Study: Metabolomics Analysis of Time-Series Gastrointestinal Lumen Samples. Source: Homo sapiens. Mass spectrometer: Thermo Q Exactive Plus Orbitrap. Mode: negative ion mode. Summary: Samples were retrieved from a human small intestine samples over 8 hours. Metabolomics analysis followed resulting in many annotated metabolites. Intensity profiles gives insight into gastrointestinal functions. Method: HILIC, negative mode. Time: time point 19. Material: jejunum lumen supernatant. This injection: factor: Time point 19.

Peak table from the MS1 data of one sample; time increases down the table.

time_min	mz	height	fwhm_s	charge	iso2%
7.43	92.926	2.1e5	1	-	-
7.43	190.927	1.4e5	22	-	-
7.43	174.954	1.4e5	36	1	-
7.43	146.937	9.6e4	13	-	-
7.43	377.084	6.7e4	3	-	-
7.44	75.007	2.2e5	2	1	-
7.44	119.945	6.3e4	8	-	-
7.44	115.919	2.5e5	2	-	-
7.45	92.926	2.0e5	1	-	-
7.46	98.970	1.2e5	1	-	-
7.46	92.926	1.9e5	1	-	-
7.46	196.993	7.6e4	22	-	-
7.46	119.945	6.4e4	1	-	-
7.46	116.927	5.3e5	1	-	-
7.46	115.919	2.7e5	2	-	-
7.46	116.024	1.1e5	3	-	-
7.47	116.927	5.1e5	1	-	-
7.47	75.007	2.1e5	2	-	-
7.47	104.952	1.8e5	5	-	-
7.47	94.923	1.4e5	2	-	-
7.47	98.970	1.3e5	1	-	-
7.47	156.051	7.5e4	21	-	-
7.49	115.919	2.6e5	2	-	-
7.49	119.945	5.8e4	3	-	-
7.49	116.927	5.1e5	2	-	-
7.49	92.926	1.7e5	2	-	-
7.49	94.923	1.2e5	3	-	-
7.50	102.955	4.8e5	2	-	-
7.50	192.028	1.1e5	8	-	-
7.50	89.023	5.3e5	6	-	-
7.50	155.008	3.7e5	1	-	-
7.50	154.946	9.8e4	21	-	-
7.52	102.955	4.4e5	3	-	-
7.52	100.932	3.8e5	2	-	-
7.52	115.919	2.6e5	2	-	-
7.52	75.007	2.1e5	3	-	-
7.52	98.970	1.4e5	4	-	-
7.52	87.007	1.2e5	9	-	-
7.52	116.024	1.0e5	3	-	-
7.53	239.986	1.7e5	3	1	-
7.54	222.996	4.8e5	3	1	-
7.54	100.932	4.3e5	2	-	-
7.54	212.967	2.1e5	3	1	30
7.54	116.024	1.3e5	1	-	-
7.54	112.015	8.6e4	3	-	-
7.54	290.984	8.1e4	2	-	-
7.54	312.966	7.1e4	2	-	-
7.54	101.932	6.1e4	34	-	-
7.54	156.006	9.2e4	3	-	-
7.54	328.974	9.0e4	2	-	-
7.54	75.007	2.5e5	1	-	-
7.55	156.092	7.8e4	3	-	-
7.55	92.024	7.0e4	5	-	-
7.55	75.007	2.6e5	5	-	-
7.55	87.007	1.2e5	3	-	-
7.55	224.080	1.2e5	3	1	-
7.56	98.970	1.4e5	1	-	-
7.57	116.927	3.4e5	1	-	-
7.57	116.024	1.1e5	1	-	-
7.57	116.927	4.2e5	2	-	-
7.57	115.919	2.6e5	6	-	-
7.58	210.930	2.2e5	13	-	-
7.58	235.108	1.4e5	2	1	-
7.58	132.866	3.0e5	8	-	-
7.59	256.058	7.2e4	13	-	-
7.60	102.955	4.8e5	3	1	-
7.60	196.993	6.8e4	13	-	-
7.61	104.952	1.6e5	5	-	-
7.61	102.955	4.4e5	2	-	-
7.61	232.924	2.5e5	13	-	-
7.61	238.931	1.1e5	25	-	-
7.61	306.918	1.0e5	23	1	-
7.61	278.929	7.2e4	13	-	-
7.61	96.019	7.1e4	4	-	-
7.63	98.970	1.7e5	6	-	-
7.63	104.952	1.5e5	4	-	-
7.63	82.953	9.3e4	2	-	-
7.63	116.927	3.9e5	2	-	-
7.63	100.932	3.3e5	2	-	-
7.63	61.987	2.6e5	14	-	-
7.63	156.051	1.3e5	5	-	-
7.63	116.024	1.1e5	2	-	-
7.65	75.007	2.4e5	2	-	-
7.65	92.024	6.9e4	4	-	-
7.66	102.955	4.2e5	2	-	-
7.66	116.927	3.8e5	2	-	-
7.66	100.932	3.1e5	2	-	-
7.66	156.051	1.5e5	1	-	-
7.66	89.023	5.5e5	4	-	-
7.66	115.919	2.5e5	2	-	-
7.67	96.019	8.3e4	3	-	-
7.68	156.051	1.4e5	2	-	-
7.69	116.927	3.7e5	1	-	-
7.70	100.932	3.2e5	2	-	-
7.70	115.919	2.5e5	2	-	-
7.70	269.059	2.0e5	3	1	4
7.70	182.027	1.3e5	2	1	-
7.70	154.946	1.2e5	13	-	-
7.70	217.029	6.4e4	11	-	-
7.70	291.041	6.3e4	2	1	-
7.71	75.007	2.5e5	3	-	-
7.72	215.032	1.9e5	11	-	-
7.72	191.055	1.1e5	13	1	-
7.72	387.113	6.3e4	3	-	-
7.72	89.023	5.7e5	8	-	-
7.72	100.932	3.2e5	2	-	-
7.72	132.866	2.6e5	6	-	-
7.72	258.074	2.0e5	3	1	31
7.72	116.024	1.3e5	5	-	-
7.72	82.953	1.3e5	3	-	-
7.72	222.097	1.3e5	3	1	-
7.72	87.007	1.1e5	1	-	-
7.72	119.033	6.7e4	9	-	-
7.73	75.007	2.6e5	1	-	-
7.73	156.051	2.1e5	3	-	-
7.73	92.024	8.1e4	17	-	-
7.74	87.007	1.1e5	1	1	-
7.74	82.953	1.3e5	1	-	-
7.75	116.024	1.3e5	4	1	-
7.75	116.927	3.3e5	1	-	-
7.76	102.955	3.5e5	2	1	-
7.76	218.962	3.0e5	13	-	-
7.76	156.051	2.6e5	2	1	-
7.76	115.919	2.4e5	2	-	-
7.76	192.028	2.2e5	12	-	-
7.76	98.970	1.9e5	4	-	-
7.76	82.953	1.5e5	2	-	-
7.76	173.956	1.2e5	13	-	-
7.76	194.025	6.4e4	12	1	-
7.76	100.932	3.2e5	2	-	-
7.76	75.007	2.6e5	3	-	-
7.76	87.007	1.1e5	3	-	-
7.76	201.123	6.3e4	4	-	-
7.77	96.019	1.5e5	6	-	-
7.81	114.988	1.6e5	1	-	-
7.81	75.007	2.9e5	4	-	-
7.81	87.007	1.1e5	3	-	-
7.82	100.932	1.7e5	8	-	-
7.83	116.024	1.4e5	16	-	-
7.85	89.023	4.7e5	5	-	-
7.86	84.989	1.2e5	5	-	-
7.86	860.846	6.3e4	8	-	-
7.87	75.007	2.2e5	2	-	-
7.87	68.994	6.1e4	7	-	-
7.87	133.065	9.0e4	9	-	-
7.87	187.107	6.7e4	8	-	-
7.88	656.884	3.5e5	12	-	-
7.88	124.120	2.6e5	4	-	-
7.88	724.871	2.5e5	12	-	-
7.88	826.853	9.8e4	11	-	-
7.89	792.859	1.3e5	12	-	-
7.90	101.023	9.1e4	7	-	-
7.91	758.865	8.9e4	11	-	-
7.91	192.108	6.5e4	8	-	-
7.91	690.877	6.0e4	12	-	-
7.91	112.980	1.7e5	3	-	-
7.92	124.120	2.8e5	2	-	-
7.92	113.006	1.8e5	3	-	-
7.92	181.070	1.4e5	12	1	-
7.93	259.129	9.6e4	2	1	-
7.95	112.961	1.2e5	2	-	-
7.95	113.005	9.1e4	1	-	-
7.96	124.120	2.7e5	4	-	-
7.96	257.077	2.8e5	2	1	-
7.96	101.023	1.1e5	2	-	-
7.97	71.012	5.9e4	2	-	-
7.97	112.963	7.6e4	2	-	-
7.98	119.033	1.2e5	2	-	-
7.98	131.033	6.7e4	2	-	-
7.98	116.927	7.1e4	2	-	-
7.98	442.893	7.1e4	9	-	-
8.00	113.023	4.5e5	3	1	-
8.00	101.023	3.6e5	3	1	-
8.00	100.932	3.5e5	2	-	-
8.00	71.012	3.4e5	3	1	-
8.00	119.033	2.3e5	2	1	-
8.00	143.033	2.2e5	3	1	-
8.00	87.007	1.1e5	2	-	-
8.00	131.033	1.1e5	2	1	-
8.00	293.113	9.5e4	2	1	-
8.00	85.028	8.0e4	3	-	-
8.00	149.044	7.5e4	3	-	-
8.01	269.087	1.0e5	2	1	-
8.01	330.166	7.1e4	2	1	-
8.02	217.118	3.6e5	2	1	-
8.02	144.922	1.2e5	28	-	-
8.02	374.905	8.6e4	12	1	33
8.02	116.927	2.7e5	3	-	-
8.03	124.120	1.1e5	4	-	-
8.03	285.106	7.4e4	2	1	-
8.04	259.129	2.3e5	2	1	-
8.04	243.061	7.7e4	2	1	-
8.05	215.066	2.1e5	2	1	-
8.05	65.013	1.0e5	8	-	-
8.05	140.985	6.1e4	3	-	-
8.05	116.927	3.5e5	2	-	-
8.05	115.919	2.2e5	9	-	-
8.05	173.092	1.9e5	4	1	-
8.06	350.135	1.1e5	2	1	-
8.06	241.080	6.9e4	4	-	-
8.06	94.923	5.8e4	2	-	-
8.06	61.987	2.0e5	6	-	-
8.07	102.955	4.7e5	5	1	34
8.08	116.927	3.6e5	1	-	-
8.08	306.918	1.5e5	12	-	-
8.09	104.952	1.7e5	4	-	-
8.09	238.931	1.5e5	12	-	-
8.09	129.974	7.5e4	6	-	-
8.09	102.955	5.1e5	1	-	-
8.09	116.927	3.6e5	1	-	-
8.09	87.007	6.6e4	2	-	-
8.09	119.945	7.4e4	9	-	-
8.11	61.987	1.7e5	1	-	-
8.11	65.013	8.6e4	3	-	-
8.11	232.924	1.6e5	23	-	-
8.12	100.932	2.8e5	3	-	-
8.12	61.987	2.0e5	4	-	-
8.12	361.090	1.0e5	2	1	29
8.12	371.118	8.1e4	2	1	-
8.12	258.145	7.7e4	2	1	-
8.12	316.150	1.6e5	2	1	-
8.13	285.106	1.5e5	5	1	-
8.13	274.140	8.6e4	2	1	-
8.13	140.984	7.0e4	1	-	-
8.13	301.151	2.0e5	2	1	-
8.13	116.927	3.9e5	1	-	-
8.15	318.166	1.7e5	3	1	-
8.16	102.955	4.5e5	2	-	-
8.16	129.974	5.8e4	3	-	-
8.16	116.927	3.9e5	3	-	-
8.16	104.952	1.5e5	2	-	-
8.16	140.984	7.3e4	3	-	-
8.16	288.156	1.3e5	5	-	-
8.17	132.866	2.5e5	15	-	-
8.17	190.927	7.0e4	12	-	-
8.17	61.987	2.1e5	3	-	-
8.18	130.061	9.0e4	1	-	-
8.19	133.079	3.3e5	2	1	-
8.19	100.932	2.8e5	3	-	-
8.19	380.145	6.2e4	3	1	-
8.19	245.113	2.2e5	3	-	-
8.19	191.038	1.6e5	3	-	-
8.19	188.019	1.1e5	3	-	-
8.19	266.036	8.5e4	3	-	-
8.19	227.103	8.3e4	3	-	-
8.19	334.024	7.8e4	4	-	-
8.20	88.039	4.7e5	3	1	-
8.20	198.048	4.5e5	3	1	-
8.20	130.061	2.4e5	2	1	-
8.20	269.055	1.5e5	3	1	-
8.20	337.042	1.4e5	4	-	-
8.20	286.132	1.3e5	2	-	-
8.20	65.013	1.1e5	9	-	-
8.20	289.150	1.0e5	2	-	-
8.20	405.029	7.8e4	3	-	-
8.20	193.035	6.9e4	4	-	-
8.21	244.129	3.5e5	2	1	-
8.21	346.161	1.5e5	3	1	-
8.22	100.932	3.6e5	8	-	-
8.22	258.145	2.8e5	2	1	-
8.22	347.074	2.5e5	3	1	27
8.22	357.103	2.5e5	3	1	-
8.22	287.051	2.2e5	3	1	-
8.22	349.101	2.1e5	2	1	-
8.22	173.956	1.5e5	5	1	-
8.22	154.946	1.5e5	6	-	-
8.22	188.940	1.4e5	4	1	-
8.22	94.979	1.2e5	4	-	-
8.22	87.007	1.1e5	10	-	-
8.22	311.097	1.1e5	3	1	-
8.22	165.021	1.1e5	4	-	-
8.22	129.018	9.2e4	5	-	-
8.22	111.018	8.7e4	3	-	-
8.22	142.980	7.9e4	5	-	-
8.22	119.033	7.6e4	5	-	-
8.22	274.973	6.0e4	4	-	-
8.22	212.988	5.9e4	4	-	-
8.22	116.927	5.0e5	3	-	-
8.22	278.998	4.2e5	3	-	-
8.22	277.992	3.5e5	3	-	-
8.22	140.985	3.2e5	4	-	-
8.22	229.936	2.4e5	4	1	15
8.22	353.087	2.2e5	5	1	-
8.22	75.007	1.4e5	18	-	-
8.22	159.045	1.3e5	4	-	-
8.22	160.051	1.3e5	5	-	-
8.22	271.090	1.3e5	2	-	-
8.22	143.950	9.9e4	4	-	-
8.22	157.930	9.0e4	3	-	-
8.22	147.028	8.0e4	4	-	-
8.22	185.946	7.8e4	3	-	-
8.22	185.092	6.6e4	3	-	-
8.23	218.962	3.5e5	6	-	-
8.23	61.987	3.4e5	4	-	-
8.23	274.140	2.1e5	3	1	-
8.23	196.072	1.1e5	2	-	-
8.23	117.927	5.8e4	51	-	-
8.24	101.023	1.0e5	12	-	-
8.24	191.055	4.4e5	6	1	-
8.24	230.114	3.0e5	2	1	-
8.24	377.084	1.9e5	1	-	-
8.24	387.113	1.7e5	1	-	-
8.24	379.081	5.9e4	1	-	-
8.25	61.987	3.1e5	2	-	-
8.25	194.905	7.4e4	41	-	-
8.25	452.922	7.2e4	10	-	-
8.25	124.120	6.7e4	18	-	-
8.27	116.927	4.5e5	2	-	-
8.27	87.007	7.7e4	3	-	-
8.27	267.145	6.4e4	3	-	-
8.28	245.113	2.8e5	2	1	-
8.28	61.987	2.4e5	1	-	-
8.28	267.095	8.4e4	3	1	-
8.29	318.166	1.3e5	3	1	-
8.29	279.098	6.3e4	2	1	-
8.29	242.077	8.9e4	2	1	-
8.30	104.952	1.3e5	1	-	-
8.30	102.955	4.1e5	4	-	-
8.30	104.952	1.4e5	1	-	-
8.31	387.188	1.2e5	2	1	-
8.31	92.926	1.4e5	5	-	-
8.31	116.927	4.0e5	2	-	-
8.31	65.013	9.1e4	4	-	-
8.32	102.955	4.3e5	5	-	-
8.32	238.931	1.1e5	10	-	-
8.32	94.923	1.0e5	9	-	-
8.32	286.911	9.7e4	10	-	-
8.32	119.945	7.1e4	8	-	-
8.32	104.952	1.5e5	5	-	-
8.32	87.007	6.9e4	2	-	-
8.32	275.053	6.5e4	3	-	-
8.33	377.085	1.3e5	2	1	26
8.33	387.113	9.0e4	2	1	-
8.34	184.033	6.5e4	3	-	-
8.35	78.957	1.0e5	3	-	-
8.35	316.150	6.9e4	2	1	-
8.35	304.150	4.0e5	2	1	-
8.35	127.050	7.8e4	2	-	-
8.35	178.971	8.4e4	4	-	-
8.35	195.037	6.7e4	2	-	-
8.35	110.984	1.2e5	6	-	-
8.36	116.927	4.0e5	2	-	-
8.36	123.081	2.1e5	1	-	-
8.37	418.111	1.6e5	4	1	34
8.37	78.957	7.9e4	6	-	-
8.37	428.140	8.3e4	3	1	-
8.38	122.074	1.0e5	1	-	-
8.38	61.987	2.0e5	3	-	-
8.38	347.074	1.3e5	3	1	30
8.39	186.037	4.3e5	5	1	-
8.39	254.025	7.0e4	5	-	-
8.40	176.008	1.9e5	5	1	31
8.40	435.187	7.2e4	2	1	-
8.40	87.007	6.9e4	6	-	-
8.40	74.023	1.0e5	4	-	-
8.40	188.940	8.0e4	6	-	-
8.40	122.075	4.7e5	3	1	6
8.40	89.023	3.5e5	2	-	-
8.40	75.029	2.6e5	2	-	-
8.40	259.090	1.2e5	3	1	-
8.41	264.010	3.6e5	3	-	-
8.41	297.047	3.5e5	4	-	-
8.41	208.059	2.0e5	4	-	-
8.41	337.140	1.5e5	3	-	-
8.41	229.936	1.4e5	6	-	-
8.41	258.978	1.4e5	3	1	-
8.41	268.147	1.3e5	3	-	-
8.41	292.015	1.2e5	4	1	-
8.41	332.109	1.0e5	3	-	-
8.41	405.128	7.9e4	3	-	-
8.41	233.929	7.6e4	6	-	-
8.41	203.027	7.0e4	5	-	-
8.41	143.950	6.1e4	5	-	-
8.41	232.931	2.8e5	5	-	-
8.41	235.045	1.5e5	6	1	-
8.41	192.072	7.0e4	5	-	-
8.42	75.029	2.4e5	2	-	-
8.42	190.062	8.4e4	5	-	-
8.42	245.113	2.2e5	2	1	-
8.42	259.056	1.9e5	5	1	-
8.42	181.040	5.0e5	5	1	34
8.42	115.919	1.5e5	2	-	-
8.42	345.177	9.4e4	3	-	-
8.42	267.098	6.1e4	2	1	-
8.43	116.927	4.0e5	4	-	-
8.43	327.044	1.4e5	6	1	-
8.43	175.023	9.6e4	6	-	-
8.43	395.031	6.8e4	6	-	-
8.44	100.932	2.5e5	7	-	-
8.44	231.098	9.9e4	2	-	-
8.44	331.161	8.8e4	3	-	-
8.45	122.075	2.2e5	2	-	-
8.45	61.987	2.1e5	3	-	-
8.45	377.084	1.5e5	1	-	-
8.45	387.113	7.7e4	1	-	-
8.45	361.090	1.8e5	3	-	-
8.46	371.118	6.7e4	2	1	-
8.46	227.064	1.7e5	2	-	-
8.46	217.035	7.0e4	3	-	-
8.47	100.932	2.2e5	10	-	-
